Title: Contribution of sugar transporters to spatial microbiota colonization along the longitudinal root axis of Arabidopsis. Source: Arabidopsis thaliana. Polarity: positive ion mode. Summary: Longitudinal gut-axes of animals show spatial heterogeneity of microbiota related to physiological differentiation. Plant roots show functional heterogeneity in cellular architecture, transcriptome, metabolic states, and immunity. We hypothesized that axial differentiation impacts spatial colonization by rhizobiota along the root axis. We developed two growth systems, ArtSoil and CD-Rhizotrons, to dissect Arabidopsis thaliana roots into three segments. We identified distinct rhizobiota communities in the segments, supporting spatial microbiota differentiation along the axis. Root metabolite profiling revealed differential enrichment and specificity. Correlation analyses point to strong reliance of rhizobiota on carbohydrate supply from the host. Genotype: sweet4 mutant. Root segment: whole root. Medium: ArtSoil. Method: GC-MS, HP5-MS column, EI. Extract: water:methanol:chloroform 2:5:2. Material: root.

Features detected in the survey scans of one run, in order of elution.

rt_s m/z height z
1297 197.0 1.7e4 1
1297 103.0 1.5e4 -
1297 135.0 1.2e4 -
1297 243.1 6.5e3 -
1297 259.1 6.3e3 -
1297 143.0 5.2e3 -
1297 132.0 3.8e3 -
1297 136.0 2.7e3 -
1297 219.1 1.1e4 -
1297 233.1 6.9e3 1
1297 157.0 4.8e3 -
1297 271.1 4.4e3 -
1297 203.1 4.2e3 -
1297 145.0 3.5e3 -
1297 116.0 3.1e3 -
1297 190.1 3.0e3 -
1297 329.0 2.8e3 -
1298 218.1 2.4e4 -
1298 318.1 1.8e4 -
1298 289.1 1.7e4 1
1298 305.1 1.5e4 1
1298 230.1 1.0e4 -
1298 293.1 7.5e3 -
1298 343.1 6.9e3 -
1298 231.1 6.9e3 -
1298 169.0 6.7e3 -
1298 265.0 6.5e3 -
1298 320.1 5.3e3 -
1298 593.4 4.3e3 1
1298 273.1 3.8e3 1
1298 216.1 3.7e3 -
1298 245.1 3.5e3 -
1298 220.1 3.3e3 -
1298 541.2 2.9e3 1
1298 142.0 2.9e3 -
1298 246.1 2.8e3 -
1298 523.2 2.8e3 -
1298 433.2 1.7e4 1
1298 319.1 1.2e4 -
1298 155.0 3.5e3 -
1298 569.3 3.5e3 1
1298 171.0 3.5e3 -
1298 344.1 3.3e3 -
1298 345.1 2.8e3 -
1302 227.0 4.0e3 -
1315 211.0 3.2e3 1
1316 201.1 4.5e3 -
1316 328.0 2.7e3 -
1316 315.0 3.3e3 -
1316 357.1 3.1e3 1
1317 72.1 3.9e3 -
1317 141.0 2.7e3 -
1317 131.0 2.0e4 -
1317 229.1 1.5e4 -
1317 232.1 1.4e4 -
1317 143.0 8.9e3 1
1317 155.1 8.1e3 -
1317 236.1 7.4e3 -
1317 252.1 6.4e3 -
1317 163.0 5.7e3 -
1317 89.0 4.4e3 -
1317 132.0 4.4e3 -
1317 247.1 4.3e3 -
1317 301.0 4.2e3 1
1317 223.1 3.9e3 1
1317 113.0 3.6e3 -
1317 183.0 3.6e3 -
1317 175.0 3.4e3 -
1317 289.1 3.3e3 1
1317 159.0 3.1e3 -
1317 215.0 2.9e3 -
1317 205.1 2.7e4 -
1317 309.1 2.5e4 1
1317 319.2 2.0e4 1
1317 117.0 1.9e4 1
1317 331.1 1.7e4 1
1317 231.1 1.3e4 -
1317 189.0 1.2e4 -
1317 293.1 1.2e4 -
1317 157.0 1.1e4 -
1317 235.1 1.1e4 -
1317 294.1 1.0e4 -
1317 203.1 9.7e3 -
1317 230.1 7.3e3 -
1317 257.1 6.8e3 1
1317 119.0 6.3e3 -
1317 233.1 6.2e3 -
1317 115.0 5.7e3 -
1317 241.1 5.6e3 -
1317 101.0 5.5e3 -
1317 237.1 5.4e3 1
1317 161.0 5.3e3 -
1317 116.0 4.8e3 -
1317 234.1 4.5e3 -
1317 251.0 4.5e3 -
1317 295.1 4.5e3 -
1317 259.1 4.4e3 1
1317 145.0 4.1e3 -
1317 190.0 3.8e3 -
1317 345.1 3.8e3 -
